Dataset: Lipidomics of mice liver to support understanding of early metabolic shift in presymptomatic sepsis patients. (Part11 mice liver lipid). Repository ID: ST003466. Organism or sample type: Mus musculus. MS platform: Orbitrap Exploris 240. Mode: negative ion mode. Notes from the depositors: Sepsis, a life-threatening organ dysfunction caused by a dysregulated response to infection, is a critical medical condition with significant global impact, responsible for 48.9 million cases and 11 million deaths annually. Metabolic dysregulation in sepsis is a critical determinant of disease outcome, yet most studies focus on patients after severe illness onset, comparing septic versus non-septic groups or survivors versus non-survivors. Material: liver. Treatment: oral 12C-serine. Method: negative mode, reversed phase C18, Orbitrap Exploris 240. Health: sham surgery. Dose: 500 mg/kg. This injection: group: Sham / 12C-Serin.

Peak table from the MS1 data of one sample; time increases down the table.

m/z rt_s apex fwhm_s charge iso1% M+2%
925.587 580 1.1e5 14 - - -
201.071 580 1.1e5 12 - - -
203.074 580 9.6e4 14 - - -
845.566 581 5.3e5 13 - - -
938.552 581 3.4e5 14 1 75 -
1017.087 581 1.1e5 9 - - -
491.359 582 2.4e5 13 1 38 -
904.520 582 1.5e5 14 1 68 -
968.571 582 3.3e5 14 1 57 35
989.488 582 1.8e5 14 - - -
848.498 582 1.5e5 14 - - -
877.214 582 1.5e5 10 1 86 73
995.076 582 1.2e5 11 - - -
745.137 582 1.1e5 9 1 46 -
855.681 582 1.0e5 10 - - -
875.510 582 9.3e4 14 - - -
906.554 583 4.9e5 14 1 57 -
1013.089 583 3.9e5 8 1 77 89
871.581 583 3.8e5 14 1 45 -
743.138 583 1.7e5 10 - - -
988.570 583 1.7e5 12 - - -
888.504 583 1.6e5 12 1 55 -
855.702 583 1.6e5 12 - - -
744.140 583 1.3e5 11 - - -
997.077 583 1.3e5 10 1 62 -
713.512 583 1.2e5 20 - - -
1069.519 583 1.1e5 17 - - -
1068.511 583 1.1e5 17 - - -
1085.128 584 6.6e5 10 1 108 108
846.562 584 4.3e5 13 1 39 13
297.047 584 1.7e5 10 - - -
1016.567 584 1.7e5 14 1 64 -
855.486 584 1.6e5 11 - - -
952.513 584 1.5e5 11 1 58 -
507.121 584 1.3e5 6 1 35 -
996.078 584 1.2e5 12 - - -
920.497 584 7.0e5 13 1 51 14
912.549 584 3.2e5 17 1 49 56
951.233 584 9.9e4 16 - - -
593.122 585 2.1e5 10 1 50 33
1058.554 585 1.6e5 18 1 96 -
975.529 585 1.4e5 16 - - -
462.116 585 1.4e5 7 - - -
855.507 585 1.0e5 11 - - -
790.443 585 9.6e4 5 - - -
1058.487 585 9.5e4 16 1 59 50
988.485 586 2.9e5 14 - - -
1114.507 586 2.3e5 17 - - -
461.116 586 2.1e5 10 - - -
874.500 586 1.5e5 11 - - -
1056.472 586 9.8e4 18 - - -
249.978 586 4.1e5 5 - - -
926.514 586 3.0e5 14 1 59 -
235.926 586 2.7e5 5 - - -
231.932 586 2.5e5 6 - - -
225.897 586 2.2e5 3 - - -
1006.539 586 1.7e5 17 - - -
980.537 586 1.3e5 17 1 65 -
990.501 586 1.3e5 16 - - -
996.518 586 1.1e5 10 1 51 -
850.497 586 8.9e4 10 - - -
893.154 587 3.2e5 24 1 81 72
1036.559 587 1.2e5 16 - - -
1050.455 587 1.1e5 12 - - -
1120.524 588 2.3e5 18 - - -
833.600 588 1.2e5 16 - - -
993.073 589 1.2e5 8 1 77 -
992.072 589 1.1e5 9 - - -
1182.494 589 1.5e5 18 - - -
1250.482 589 9.2e4 14 1 60 -
816.554 590 6.9e5 10 1 52 15
963.119 590 4.2e5 8 1 84 81
1027.161 590 3.4e5 9 - - -
1071.167 590 3.2e5 8 1 104 96
271.007 590 1.9e5 36 - - -
977.152 590 1.8e5 8 1 72 69
1188.512 590 9.5e4 17 1 53 -
1038.120 591 2.9e5 8 1 76 50
1037.119 591 2.8e5 9 - - -
948.594 591 2.0e5 11 1 61 22
1010.565 591 1.1e5 9 1 48 -
502.137 592 1.4e5 15 1 32 -
1074.166 592 1.7e5 10 1 64 -
248.960 592 9.5e4 15 - - -
434.872 593 1.1e5 15 - - -
1139.154 594 1.0e5 11 1 102 105
947.178 595 1.3e5 8 1 77 65
372.901 595 1.7e5 15 - - -
378.918 595 1.3e5 11 - - -
242.943 596 3.7e5 14 - - -
440.889 596 2.3e5 12 - - -
288.936 596 2.2e5 13 - - -
310.931 596 1.7e5 13 - - -
508.876 596 1.3e5 11 - - -
294.885 596 1.1e5 13 - - -
248.900 596 9.9e4 15 - - -
257.819 597 1.3e5 9 - - -
255.822 597 1.2e5 10 - - -
502.859 597 1.2e5 13 - - -
570.846 597 1.1e5 11 - - -
